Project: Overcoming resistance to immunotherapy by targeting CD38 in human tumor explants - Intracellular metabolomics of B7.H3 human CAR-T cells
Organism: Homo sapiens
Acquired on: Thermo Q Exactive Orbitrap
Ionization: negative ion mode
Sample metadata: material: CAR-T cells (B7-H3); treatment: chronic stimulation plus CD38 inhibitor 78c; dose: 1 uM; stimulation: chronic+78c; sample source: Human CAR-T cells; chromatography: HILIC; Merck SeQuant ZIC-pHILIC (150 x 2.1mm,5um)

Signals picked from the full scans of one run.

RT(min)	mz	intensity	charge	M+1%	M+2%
10.48	402.060	2.1e6	1	29	5
10.50	390.036	1.2e7	-	-	-
10.50	419.067	6.0e6	1	15	6
10.50	145.014	5.3e6	-	-	-
10.52	191.019	9.0e7	1	8	2
10.52	147.030	6.2e7	1	6	1
10.52	409.043	6.0e7	1	14	3
10.52	129.019	5.0e7	1	6	1
10.52	391.032	4.6e7	1	14	3
10.52	94.980	2.4e7	-	-	-
10.52	209.030	2.1e7	1	7	-
10.52	87.009	1.8e7	1	4	1
10.52	408.046	1.4e7	-	-	-
10.52	111.008	9.5e6	1	6	3
10.52	165.040	5.5e6	1	7	2
10.52	99.008	5.1e6	1	6	-
10.52	85.029	3.7e6	1	5	-
10.52	294.993	2.6e6	1	8	-
10.52	245.030	2.0e6	1	13	-
10.52	152.980	2.0e6	-	-	-
10.52	423.039	1.8e6	-	-	-
10.52	76.970	1.7e6	-	-	-
10.52	117.019	1.7e6	1	7	-
10.54	427.053	2.2e7	1	13	4
10.54	401.057	1.5e7	-	-	-
10.54	101.024	1.3e7	1	5	1
10.54	426.057	5.2e6	-	-	-
10.56	75.009	2.0e6	-	-	-
10.56	105.019	1.9e6	-	-	-
10.58	407.027	7.5e6	1	13	-
10.58	425.037	4.2e6	1	15	-
10.58	163.024	3.4e6	1	5	-
10.58	247.030	2.9e6	-	-	-
10.58	406.031	2.0e6	-	-	-
10.60	207.014	3.0e6	1	9	-
10.63	94.980	2.2e7	-	-	-
10.63	87.009	1.4e7	-	-	-
10.69	390.981	1.5e6	1	16	7
10.73	94.980	2.2e7	-	-	-
10.73	103.003	2.6e6	1	3	-
10.79	128.035	7.7e6	1	6	-
10.79	172.025	3.6e6	1	6	-
10.79	86.025	1.6e6	-	-	-
10.85	177.004	1.8e6	1	7	-
10.89	105.019	1.4e7	1	4	1
10.89	133.014	1.3e7	1	4	1
10.89	115.003	2.0e6	1	5	-
10.91	179.056	1.7e7	1	6	1
10.91	96.969	1.8e6	-	-	-
10.91	365.053	1.7e6	1	10	-
10.95	345.057	3.6e6	1	12	4
10.95	273.072	2.9e6	1	12	-
10.95	142.998	1.8e6	1	7	-
10.97	505.988	7.9e6	1	12	3
10.97	527.955	2.0e6	1	27	20
11.01	185.009	1.5e6	1	8	-
11.02	319.030	2.0e6	1	13	-
11.02	245.030	1.9e6	1	13	-
11.06	75.009	2.5e6	-	-	-
11.06	136.033	2.0e6	-	-	-
11.10	407.027	2.7e6	1	12	-
11.10	272.040	1.9e6	1	12	-
11.12	393.011	5.2e6	1	10	3
11.18	437.018	4.7e6	1	16	-
11.18	459.000	2.5e6	1	11	-
11.18	307.047	1.7e6	1	18	-
11.20	423.022	2.5e8	1	14	4
11.20	135.030	2.4e8	1	5	1
11.20	207.014	5.3e7	1	7	2
11.20	415.036	3.0e6	1	15	-
11.20	379.032	1.8e6	1	13	-
11.22	422.026	6.0e7	-	-	-
11.24	94.980	2.5e7	-	-	-
11.24	456.992	1.8e6	1	16	-
11.24	135.024	1.8e6	-	-	-
11.24	422.992	1.7e6	-	-	-
11.24	157.011	1.5e6	-	-	-
11.26	310.988	3.7e6	-	-	-
11.26	228.996	2.0e6	-	-	-
11.28	351.037	2.9e6	1	11	-
11.37	94.980	2.3e7	-	-	-
11.37	156.030	2.9e6	1	7	-
11.37	239.003	2.2e6	-	-	-
11.39	388.965	2.8e6	1	16	7
11.49	94.980	2.0e7	-	-	-
11.55	204.999	2.5e6	1	8	-
11.61	335.006	2.4e6	1	12	-
11.63	118.998	9.6e6	1	3	1
11.65	129.019	1.6e6	-	-	-
11.65	300.949	1.6e6	-	-	-
11.67	201.004	4.5e6	1	9	1
11.67	149.009	2.6e6	1	4	-
11.77	94.980	2.0e7	-	-	-
11.77	88.988	2.1e6	-	-	-
11.82	362.084	1.6e6	1	15	-
11.84	313.004	1.7e7	1	7	3
11.84	165.040	6.5e6	1	6	1
11.84	390.981	5.8e6	1	15	6
11.84	312.007	4.3e6	-	-	-
11.84	209.030	3.9e6	1	7	2
11.86	88.988	1.2e7	-	-	-
11.92	89.991	2.1e6	-	-	-
11.96	307.011	4.1e6	1	10	3
11.96	76.970	1.5e6	-	-	-
11.98	88.988	1.2e8	1	2	1
11.98	132.995	2.7e6	-	-	-
11.98	617.153	1.8e6	1	21	12
11.98	299.916	1.7e6	1	27	-
12.00	220.939	2.6e7	1	3	4
12.00	298.916	2.0e7	-	-	-
12.00	210.972	1.9e7	1	2	3
12.00	270.938	1.1e7	-	-	-
12.00	148.954	6.1e6	1	3	4
12.00	282.956	5.1e6	1	4	3
12.00	209.976	4.6e6	-	-	-
12.00	376.894	4.0e6	1	17	10
12.00	204.979	2.2e6	1	8	-
12.04	94.980	2.4e7	-	-	-
12.04	200.965	3.7e6	-	-	-
12.04	110.970	2.1e6	-	-	-
12.04	76.970	1.6e6	-	-	-
12.06	288.949	3.9e7	-	-	-
12.06	287.953	9.7e6	-	-	-
12.06	289.948	3.9e6	1	20	-
12.06	290.946	3.0e6	-	-	-
12.06	269.942	2.9e6	-	-	-
12.08	366.927	8.1e6	1	18	10
12.08	198.954	2.3e6	-	-	-
12.10	348.916	3.1e6	1	19	11
12.10	365.930	2.0e6	-	-	-
12.14	94.980	2.2e7	-	-	-
12.22	96.960	2.6e6	-	-	-
12.28	173.009	1.7e6	1	7	-
12.30	372.970	6.6e6	1	12	5
12.30	294.993	5.0e6	1	5	3
12.30	111.008	3.4e6	1	6	-
12.30	129.019	1.7e6	-	-	-
12.30	371.974	1.6e6	-	-	-
12.31	191.019	5.2e7	1	7	2
12.49	321.046	2.6e6	1	13	4
12.53	261.025	1.6e6	1	10	-
12.59	317.062	1.7e6	1	10	3
12.65	333.046	1.5e6	1	15	-
12.67	175.024	1.6e6	1	7	-
12.77	319.030	2.5e6	1	13	3
12.87	94.980	1.5e7	-	-	-
13.07	94.980	1.6e7	-	-	-
13.17	116.983	2.7e7	1	3	1
13.17	94.980	1.5e7	-	-	-
13.34	94.980	1.6e7	-	-	-
13.40	189.004	1.4e7	1	7	1
13.56	347.025	8.0e6	1	13	3
13.56	140.983	2.3e6	1	5	-
13.56	142.998	2.2e6	1	6	-
13.76	127.003	5.4e6	1	5	-
13.84	94.980	1.7e7	-	-	-
14.11	173.104	2.7e6	1	7	-
14.11	154.947	2.0e6	-	-	-
14.13	183.112	5.2e6	-	-	-
14.25	94.981	1.4e7	-	-	-
14.49	347.025	1.8e6	1	13	3
14.71	194.906	1.6e7	-	-	-
14.71	272.883	7.0e6	-	-	-
14.71	195.905	2.4e6	-	-	-
14.71	350.860	1.6e6	1	25	13
14.73	116.928	1.7e6	-	-	-
14.73	273.882	1.5e6	-	-	-
15.08	94.980	1.5e7	-	-	-
15.44	238.891	1.5e6	-	-	-
15.48	94.981	1.4e7	-	-	-
16.68	94.980	1.4e7	-	-	-
16.96	94.980	1.4e7	-	-	-
17.12	94.980	1.4e7	-	-	-
17.18	232.924	2.4e6	-	-	-
17.26	94.980	1.4e7	-	-	-
17.26	172.958	7.9e6	-	-	-
17.26	154.947	2.5e6	-	-	-
17.48	94.980	1.3e7	-	-	-
17.52	100.985	8.0e6	-	-	-
17.60	100.985	2.5e7	1	1	-
17.62	140.978	1.0e7	-	-	-
17.75	122.967	5.7e7	-	-	-
17.79	229.935	5.8e6	-	-	-
17.79	296.907	2.0e6	-	-	-
17.79	228.943	1.7e6	-	-	-
17.81	202.952	9.7e6	-	-	-
17.81	80.012	8.2e6	-	-	-
17.81	314.899	7.4e6	-	-	-
17.81	348.387	6.1e6	2	54	-
17.81	613.800	4.3e6	1	32	-
17.81	230.935	3.6e6	-	-	-
17.81	950.689	3.5e6	1	20	-
17.81	772.247	2.3e6	-	-	-
17.83	665.779	2.0e7	1	10	-
17.83	559.814	1.6e7	1	8	-
17.83	144.975	1.1e7	-	-	-
17.83	579.810	1.0e7	1	13	-
17.83	484.849	4.4e6	-	-	-
17.83	908.708	4.3e6	1	14	-
17.83	526.827	4.1e6	-	-	-
